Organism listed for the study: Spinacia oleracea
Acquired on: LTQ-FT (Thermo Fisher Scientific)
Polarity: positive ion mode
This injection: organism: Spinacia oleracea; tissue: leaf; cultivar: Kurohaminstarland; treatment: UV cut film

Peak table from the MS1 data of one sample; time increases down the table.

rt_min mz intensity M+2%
19.85 215.841 2.1e4 -
19.85 179.868 1.9e4 -
19.85 707.170 1.8e4 -
19.85 1000.758 1.8e4 -
19.85 785.410 1.7e4 -
19.85 1060.132 1.4e4 -
19.85 325.210 1.4e4 -
19.85 669.945 1.3e4 -
19.85 134.902 1.3e4 -
19.85 134.901 1.3e4 -
19.85 154.174 1.3e4 -
19.85 290.974 1.2e4 -
19.85 223.466 1.1e4 -
19.85 345.539 1.0e4 -
19.85 368.578 9.9e3 -
19.85 707.271 8.8e3 -
19.85 307.140 8.4e3 -
19.85 425.286 8.2e3 -
19.88 333.469 3.1e4 -
19.88 744.159 3.0e4 -
19.88 540.613 2.8e4 -
19.88 539.594 2.8e4 -
19.88 500.533 2.6e4 -
19.88 669.745 2.5e4 -
19.88 269.801 2.5e4 -
19.88 500.852 2.5e4 -
19.88 359.733 2.5e4 -
19.88 359.736 2.4e4 -
19.88 215.844 2.0e4 -
19.88 1203.801 1.8e4 -
19.88 810.387 1.8e4 -
19.88 345.530 1.8e4 -
19.88 359.741 1.8e4 -
19.88 394.882 1.6e4 -
19.88 394.877 1.6e4 -
19.88 179.870 1.6e4 -
19.88 460.699 1.6e4 -
19.88 425.251 1.6e4 -
19.88 1155.096 1.5e4 -
19.88 154.173 1.4e4 -
